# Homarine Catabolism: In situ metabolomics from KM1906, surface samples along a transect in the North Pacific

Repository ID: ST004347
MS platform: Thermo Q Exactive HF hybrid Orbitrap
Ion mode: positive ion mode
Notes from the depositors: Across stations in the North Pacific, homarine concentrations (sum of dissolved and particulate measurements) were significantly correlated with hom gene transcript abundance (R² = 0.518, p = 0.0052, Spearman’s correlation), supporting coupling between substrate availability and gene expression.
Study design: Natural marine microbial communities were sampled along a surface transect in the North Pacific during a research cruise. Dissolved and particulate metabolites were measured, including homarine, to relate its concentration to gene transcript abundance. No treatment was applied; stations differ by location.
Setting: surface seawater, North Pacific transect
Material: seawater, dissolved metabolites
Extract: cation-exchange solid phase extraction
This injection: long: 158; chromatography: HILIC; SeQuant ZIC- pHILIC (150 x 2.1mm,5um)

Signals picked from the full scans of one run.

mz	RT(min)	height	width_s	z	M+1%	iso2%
227.252	18.27	2.0e4	30	-	-	-
153.077	18.27	1.8e4	82	-	-	-
213.077	18.27	1.7e4	33	-	-	-
130.958	18.27	1.6e4	12	-	-	-
86.097	18.30	2.0e4	29	-	-	-
464.796	18.30	2.0e4	10	-	-	-
109.076	18.32	1.6e4	78	-	-	-
359.881	18.35	7.5e4	13	-	-	-
462.855	18.35	2.1e4	13	-	-	-
300.844	18.35	1.6e4	4	-	-	-
386.819	18.36	8.8e4	13	-	-	-
93.041	18.36	2.1e4	19	-	-	-
399.846	18.36	1.9e4	8	-	-	-
101.035	18.36	1.9e4	26	-	-	-
430.783	18.36	1.8e4	12	-	-	-
484.837	18.36	1.7e4	10	-	-	-
420.832	18.36	1.7e4	13	-	-	-
77.039	18.38	4.0e4	7	-	-	-
387.913	18.38	2.3e4	14	-	-	-
110.060	18.38	2.0e4	83	-	-	-
240.142	18.38	1.6e4	20	-	-	-
82.014	18.38	1.6e4	20	-	-	-
75.094	18.38	1.5e4	19	-	-	-
442.814	18.39	2.7e4	10	-	-	-
335.910	18.39	1.6e4	7	-	-	-
120.972	18.41	4.6e4	39	-	-	-
408.801	18.41	3.9e4	12	-	-	-
125.082	18.41	1.8e4	48	-	-	-
128.082	18.41	1.6e4	95	-	-	-
421.828	18.41	1.6e4	12	-	-	-
390.964	18.43	2.0e4	57	-	-	-
216.160	18.43	1.7e4	22	-	-	-
84.081	18.43	1.5e4	22	-	-	-
462.147	18.47	1.9e4	32	-	-	-
141.091	18.47	1.9e4	140	-	-	-
184.920	18.47	1.5e4	57	-	-	-
416.374	18.47	1.5e4	25	-	-	-
303.903	18.47	1.5e4	19	-	-	-
124.041	18.49	2.9e4	13	-	-	-
156.138	18.49	1.8e4	83	-	-	-
480.860	18.49	1.7e4	11	-	-	-
473.898	18.49	1.6e4	21	-	-	-
172.116	18.50	1.7e4	103	-	-	-
258.917	18.50	1.6e4	7	-	-	-
340.268	18.52	1.8e4	13	-	-	-
101.035	18.52	1.7e4	27	-	-	-
440.906	18.52	1.7e4	11	-	-	-
240.142	18.55	1.6e4	34	-	-	-
333.056	18.57	2.8e4	25	-	-	-
362.929	18.57	1.7e4	14	-	-	-
241.004	18.57	1.5e4	34	-	-	-
552.871	18.57	1.5e4	36	-	-	-
335.978	18.58	2.0e4	118	-	-	-
380.899	18.58	1.6e4	10	-	-	-
124.042	18.60	2.9e4	7	-	-	-
398.913	18.61	1.7e4	11	-	-	-
163.033	18.61	1.6e4	18	-	-	-
169.086	18.61	1.6e4	8	-	-	-
298.902	18.63	1.7e4	16	-	-	-
392.960	18.64	1.7e4	76	-	-	-
274.994	18.66	1.5e4	17	-	-	-
141.051	18.69	6.2e4	15	-	-	-
175.119	18.69	3.6e4	31	-	-	-
469.939	18.69	2.4e4	90	-	-	-
179.064	18.69	1.6e4	30	-	-	-
343.896	18.71	1.5e4	17	-	-	-
340.268	18.71	1.5e4	7	-	-	-
139.075	18.72	1.7e4	39	-	-	-
97.065	18.74	1.8e4	56	-	-	-
230.175	18.74	1.6e4	46	-	-	-
171.102	18.77	1.5e4	31	-	-	-
124.041	18.78	2.8e4	29	-	-	-
278.995	18.80	1.5e4	10	-	-	-
73.077	18.81	2.1e4	81	-	-	-
280.984	18.81	1.8e4	87	-	-	-
143.107	18.81	1.6e4	73	-	-	-
474.894	18.83	5.1e4	110	-	-	-
128.093	18.83	1.5e4	25	-	-	-
125.090	18.86	2.0e4	13	-	-	-
111.040	18.86	1.7e4	18	-	-	-
318.900	18.86	1.6e4	34	-	-	-
303.903	18.88	1.5e4	14	-	-	-
195.975	18.89	1.6e4	6	-	-	-
188.128	18.92	1.6e4	20	-	-	-
120.024	18.97	1.9e4	39	-	-	-
210.930	18.97	1.5e4	45	-	-	-
212.212	18.99	1.8e4	77	-	-	-
125.096	18.99	1.5e4	19	-	-	-
473.897	19.02	1.5e4	32	-	-	-
396.916	19.03	9.7e4	217	-	-	-
123.056	19.03	4.2e4	11	-	-	-
122.060	19.03	1.5e4	35	-	-	-
183.102	19.03	1.5e4	8	-	-	-
85.051	19.05	4.6e4	9	-	-	-
340.268	19.05	2.0e4	18	-	-	-
108.045	19.05	1.6e4	32	-	-	-
338.870	19.06	2.5e4	16	-	-	-
94.046	19.06	1.9e4	13	-	-	-
453.881	19.06	1.7e4	78	-	-	-
113.046	19.06	1.7e4	18	-	-	-
188.942	19.06	1.6e4	25	-	-	-
233.968	19.06	1.5e4	10	-	-	-
86.097	19.10	2.4e4	20	-	-	-
70.041	19.10	2.1e4	18	-	-	-
179.010	19.10	1.6e4	13	-	-	-
144.081	19.11	1.8e4	24	-	-	-
87.067	19.11	1.7e4	10	-	-	-
420.332	19.11	1.7e4	56	-	-	-
412.888	19.11	1.6e4	6	-	-	-
395.920	19.14	3.5e4	32	-	-	-
456.883	19.14	1.9e4	68	-	-	-
232.114	19.14	1.8e4	34	-	-	-
279.903	19.16	1.9e4	59	-	-	-
77.039	19.17	4.9e4	53	-	-	-
265.177	19.17	1.9e4	226	-	-	-
153.077	19.19	1.7e4	42	-	-	-
165.068	19.20	1.9e4	35	-	-	-
124.041	19.22	3.1e4	20	-	-	-
85.077	19.23	4.1e4	36	-	-	-
316.188	19.23	1.6e4	63	-	-	-
275.928	19.25	3.5e4	46	-	-	-
227.254	19.25	1.8e4	71	-	-	-
183.102	19.27	1.7e4	52	-	-	-
352.922	19.27	1.6e4	19	-	-	-
340.268	19.27	1.6e4	31	-	-	-
457.880	19.28	2.3e4	79	-	-	-
462.147	19.28	1.7e4	42	-	-	-
312.041	19.28	1.6e4	13	-	-	-
141.051	19.30	6.2e4	36	-	-	-
72.045	19.30	1.6e4	20	-	-	-
399.028	19.33	2.1e4	22	-	-	-
274.937	19.33	1.9e4	89	-	-	-
130.958	19.34	1.7e4	54	-	-	-
404.859	19.34	1.7e4	69	-	-	-
179.011	19.36	1.5e4	17	-	-	-
252.144	19.36	1.5e4	7	-	-	-
232.114	19.37	1.5e4	8	-	-	-
299.943	19.39	1.7e4	18	-	-	-
174.113	19.39	1.6e4	54	-	-	-
77.039	19.41	4.3e4	18	-	-	-
261.121	19.42	1.6e4	33	-	-	-
211.170	19.42	1.5e4	18	-	-	-
143.011	19.42	1.5e4	63	-	-	-
115.076	19.44	1.9e4	168	-	-	-
230.175	19.44	1.6e4	49	-	-	-
84.045	19.44	1.5e4	23	-	-	-
197.009	19.45	1.9e4	66	-	-	-
212.165	19.45	1.7e4	58	-	-	-
169.086	19.45	1.5e4	20	-	-	-
221.017	19.45	1.5e4	31	-	-	-
163.033	19.48	1.5e4	6	-	-	-
141.051	19.50	5.7e4	29	-	-	-
322.867	19.50	1.7e4	65	-	-	-
552.872	19.50	1.6e4	20	-	-	-
166.050	19.51	1.6e4	27	-	-	-
87.067	19.51	1.6e4	24	-	-	-
124.041	19.53	3.1e4	32	-	-	-
75.094	19.53	1.8e4	65	-	-	-
258.916	19.55	1.6e4	23	-	-	-
73.065	19.56	1.7e4	30	-	-	-
216.160	19.58	1.7e4	72	-	-	-
128.093	19.58	1.5e4	38	-	-	-
178.903	19.59	1.6e4	21	-	-	-
303.903	19.61	1.8e4	17	-	-	-
125.091	19.61	1.7e4	48	-	-	-
111.040	19.67	1.6e4	9	-	-	-
198.944	19.69	1.5e4	13	-	-	-
440.906	19.70	1.6e4	6	-	-	-
456.883	19.75	1.8e4	18	-	-	-
67.042	19.75	1.7e4	44	-	-	-
128.082	19.76	1.5e4	18	-	-	-
135.067	19.78	2.3e4	21	-	-	-
353.906	19.78	1.6e4	19	-	-	-
214.906	19.78	1.6e4	59	-	-	-
139.050	19.78	1.5e4	15	-	-	-
95.061	19.80	9.1e4	17	-	-	-
96.045	19.80	6.8e4	19	-	-	-
97.040	19.80	6.5e4	22	-	-	-
85.051	19.80	5.6e4	9	-	-	-
96.056	19.80	5.4e4	22	-	-	-
120.056	19.80	4.7e4	15	-	-	-
73.040	19.80	2.5e4	25	-	-	-
334.090	19.80	2.3e4	7	-	-	-
171.960	19.80	2.2e4	118	-	-	-
314.886	19.80	2.0e4	19	-	-	-
101.080	19.80	1.8e4	79	-	-	-
87.067	19.80	1.7e4	6	-	-	-
73.077	19.80	1.7e4	62	-	-	-
108.081	19.80	1.6e4	72	-	-	-
404.859	19.80	1.5e4	20	-	-	-
69.045	19.81	4.3e4	6	-	-	-
128.144	19.81	1.6e4	13	-	-	-
108.056	19.81	1.6e4	19	-	-	-
218.895	19.83	2.2e4	41	-	-	-
338.870	19.83	1.7e4	29	-	-	-
232.114	19.84	1.7e4	7	-	-	-
127.062	19.84	1.7e4	18	-	-	-
82.014	19.86	2.0e4	59	-	-	-
218.984	19.86	1.7e4	120	-	-	-
274.959	19.86	1.7e4	8	-	-	-
234.116	19.86	1.6e4	12	-	-	-
227.256	19.87	2.0e4	35	-	-	-
71.050	19.89	1.9e4	78	-	-	-
312.041	19.89	1.6e4	18	-	-	-
412.889	19.89	1.5e4	37	-	-	-
124.041	19.90	3.5e4	32	-	-	-
226.904	19.90	1.5e4	7	-	-	-
136.950	19.92	6.5e4	118	-	-	-
173.081	19.92	1.9e4	30	-	-	-
233.122	19.92	1.9e4	25	-	-	-
202.144	19.92	1.7e4	91	-	-	-
109.065	19.92	1.6e4	7	-	-	-
109.076	19.92	1.6e4	48	-	-	-
142.086	19.92	1.5e4	10	-	-	-
77.039	19.93	5.9e4	25	-	-	-
200.968	19.93	2.1e4	101	-	-	-
127.087	19.93	1.8e4	52	-	-	-
170.154	19.93	1.6e4	66	-	-	-
188.128	19.93	1.6e4	57	-	-	-
416.374	19.93	1.6e4	48	-	-	-
213.077	19.95	2.2e4	102	-	-	-
242.914	19.95	2.0e4	30	-	-	-
107.967	19.95	1.9e4	134	-	-	-
164.971	19.95	1.8e4	177	-	-	-
221.017	19.95	1.7e4	32	-	-	-
100.113	19.97	1.0e5	199	-	-	-
111.081	19.97	1.5e4	48	-	-	-
237.076	19.97	1.5e4	6	-	-	-
233.968	19.98	1.8e4	50	-	-	-
353.906	20.00	1.5e4	12	-	-	-
87.067	20.00	1.5e4	18	-	-	-
240.142	20.00	1.5e4	38	-	-	-
136.022	20.01	7.9e4	211	-	-	-
217.950	20.01	2.2e4	20	-	-	-
207.018	20.01	1.9e4	53	-	-	-
298.910	20.01	1.8e4	13	-	-	-
61.049	20.01	1.5e4	19	-	-	-
211.062	20.04	2.2e4	28	-	-	-
193.002	20.04	2.1e4	179	-	-	-
210.930	20.04	1.7e4	38	-	-	-
230.175	20.04	1.7e4	12	-	-	-
122.060	20.04	1.5e4	59	-	-	-
136.950	20.06	5.9e4	5	-	-	-
125.082	20.06	1.9e4	52	-	-	-
94.046	20.06	1.6e4	16	-	-	-
179.064	20.06	1.6e4	18	-	-	-
256.984	20.07	2.2e4	180	-	-	-
303.903	20.07	1.7e4	36	-	-	-
84.045	20.07	1.6e4	19	-	-	-
151.097	20.07	1.5e4	33	-	-	-
279.903	20.09	2.3e4	40	-	-	-
234.116	20.09	1.9e4	24	-	-	-
506.853	20.09	1.7e4	44	-	-	-
193.095	20.09	1.5e4	21	-	-	-
72.045	20.10	1.8e4	11	-	-	-
104.107	20.10	1.7e4	16	-	-	-
280.984	20.10	1.5e4	37	-	-	-
148.112	20.15	2.1e4	82	-	-	-
119.062	20.15	1.6e4	18	-	-	-
141.051	20.17	6.9e4	59	-	-	-
336.326	20.17	2.2e4	27	-	-	-
130.933	20.18	1.6e4	19	-	-	-
206.140	20.20	1.7e4	18	-	-	-
149.117	20.20	1.6e4	55	-	-	-
73.066	20.20	1.5e4	8	-	-	-
298.910	20.20	1.5e4	17	-	-	-
198.950	20.24	2.0e4	123	-	-	-
143.107	20.24	1.8e4	10	-	-	-
212.165	20.24	1.5e4	38	-	-	-
168.123	20.24	1.5e4	8	-	-	-
156.991	20.26	2.4e4	38	-	-	-
209.154	20.26	1.8e4	27	-	-	-
178.986	20.28	2.5e4	162	-	-	-
340.268	20.28	2.3e4	23	-	-	-
227.254	20.28	1.7e4	11	-	-	-
208.935	20.29	4.0e4	79	-	-	-
182.027	20.29	1.8e4	13	-	-	-
108.081	20.29	1.6e4	24	-	-	-
335.979	20.31	1.8e4	22	-	-	-
304.937	20.32	2.5e4	67	-	-	-
232.114	20.32	1.8e4	26	-	-	-
139.075	20.32	1.7e4	68	-	-	-
492.324	20.32	1.6e4	8	-	-	-
186.953	20.34	3.5e4	45	-	-	-
212.212	20.34	2.1e4	37	-	-	-
75.094	20.34	1.7e4	25	-	-	-
73.077	20.35	1.8e4	35	-	-	-
71.050	20.38	1.8e4	38	-	-	-
94.046	20.40	1.8e4	4	-	-	-
170.154	20.40	1.6e4	43	-	-	-
136.950	20.43	7.5e4	33	-	-	-
304.248	20.43	2.0e4	204	-	-	-
354.994	20.43	1.8e4	9	-	-	-
89.060	20.43	1.7e4	8	-	-	-
397.916	20.45	2.8e4	153	-	-	-
526.884	20.45	1.6e4	38	-	-	-
119.062	20.45	1.5e4	23	-	-	-
240.142	20.45	1.5e4	28	-	-	-
294.973	20.46	2.2e4	24	-	-	-
115.051	20.46	1.8e4	125	-	-	-
300.977	20.46	1.8e4	47	-	-	-
128.082	20.46	1.8e4	80	-	-	-
456.883	20.46	1.5e4	15	-	-	-
82.014	20.48	1.7e4	18	-	-	-
274.994	20.48	1.7e4	43	-	-	-
156.138	20.48	1.6e4	46	-	-	-
139.112	20.48	1.6e4	74	-	-	-
299.943	20.49	1.8e4	63	-	-	-
234.116	20.49	1.7e4	4	-	-	-
322.867	20.49	1.6e4	14	-	-	-
232.114	20.49	1.6e4	5	-	-	-
298.902	20.51	1.8e4	17	-	-	-
139.075	20.51	1.5e4	5	-	-	-
227.256	20.52	1.9e4	52	-	-	-
140.143	20.52	1.6e4	10	-	-	-
176.962	20.54	1.9e4	39	-	-	-
159.149	20.54	1.8e4	30	-	-	-
173.081	20.54	1.8e4	13	-	-	-
77.039	20.55	5.3e4	13	-	-	-
172.116	20.55	2.0e4	42	-	-	-
280.911	20.55	1.7e4	20	-	-	-
185.117	20.55	1.5e4	60	-	-	-
130.958	20.57	2.2e4	45	-	-	-
179.011	20.59	1.8e4	38	-	-	-
72.045	20.59	1.6e4	26	-	-	-
139.050	20.59	1.6e4	20	-	-	-
211.062	20.62	1.6e4	6	-	-	-
130.933	20.62	1.5e4	19	-	-	-
252.928	20.63	1.7e4	27	-	-	-
136.076	20.63	1.6e4	26	-	-	-
63.064	20.63	1.5e4	13	-	-	-
151.097	20.65	1.9e4	19	-	-	-
340.866	20.65	1.6e4	8	-	-	-
261.121	20.65	1.5e4	20	-	-	-
128.093	20.66	1.8e4	47	-	-	-
158.118	20.66	1.6e4	10	-	-	-
424.264	20.66	1.6e4	7	-	-	-
125.096	20.68	1.9e4	89	-	-	-
171.102	20.68	1.6e4	14	-	-	-
124.042	20.69	3.3e4	20	-	-	-
434.871	20.69	1.6e4	6	-	-	-
318.939	20.71	3.9e4	35	-	-	-
313.984	20.71	3.1e4	7	-	-	-
258.916	20.71	2.3e4	60	-	-	-
338.870	20.72	1.9e4	74	-	-	-
336.326	20.72	1.8e4	17	-	-	-
178.903	20.72	1.8e4	61	-	-	-
124.004	20.72	1.5e4	6	-	-	-
392.961	20.74	1.7e4	16	-	-	-
230.140	20.74	1.6e4	6	-	-	-
169.086	20.74	1.5e4	13	-	-	-
478.865	20.76	3.7e4	104	-	-	-
398.913	20.76	1.9e4	33	-	-	-
300.977	20.76	1.8e4	6	-	-	-
72.045	20.76	1.5e4	19	-	-	-
108.081	20.77	1.8e4	29	-	-	-
195.975	20.77	1.6e4	20	-	-	-
111.081	20.79	1.6e4	30	-	-	-
77.039	20.80	5.2e4	44	-	-	-
370.982	20.80	2.6e4	113	-	-	-
193.002	20.80	2.1e4	15	-	-	-
234.116	20.80	1.8e4	21	-	-	-
322.867	20.80	1.7e4	16	-	-	-
188.948	20.80	1.7e4	63	-	-	-
464.882	20.80	1.6e4	20	-	-	-
210.930	20.80	1.5e4	14	-	-	-
358.878	20.80	1.5e4	36	-	-	-
214.906	20.82	1.9e4	61	-	-	-
362.929	20.82	1.9e4	31	-	-	-
182.027	20.82	1.6e4	11	-	-	-
423.869	20.83	1.7e4	13	-	-	-
188.942	20.83	1.6e4	21	-	-	-
216.160	20.83	1.5e4	59	-	-	-
390.965	20.85	1.8e4	74	-	-	-
379.901	20.85	1.7e4	71	-	-	-
89.060	20.85	1.6e4	47	-	-	-
119.062	20.85	1.5e4	24	-	-	-
412.889	20.88	2.2e4	98	-	-	-
380.859	20.88	2.1e4	49	-	-	-
311.945	20.89	2.5e4	120	-	-	-
139.112	20.89	1.9e4	13	-	-	-
84.045	20.89	1.7e4	12	-	-	-
157.086	20.89	1.6e4	11	-	-	-
124.041	20.91	3.2e4	17	-	-	-
214.984	20.91	1.9e4	182	-	-	-
257.968	20.91	1.7e4	39	-	-	-
323.910	20.93	1.7e4	9	-	-	-
127.112	20.93	1.6e4	12	-	-	-
237.076	20.93	1.6e4	26	-	-	-
298.910	20.94	1.8e4	40	-	-	-
146.926	20.96	1.9e4	17	-	-	-
99.075	20.96	1.5e4	7	-	-	-
209.154	20.97	1.7e4	25	-	-	-
421.873	20.97	1.6e4	33	-	-	-
97.051	20.97	1.5e4	8	-	-	-
141.051	20.99	6.4e4	22	-	-	-
183.102	20.99	1.7e4	45	-	-	-
125.082	20.99	1.7e4	17	-	-	-
289.248	20.99	1.6e4	23	-	-	-
136.076	20.99	1.5e4	15	-	-	-
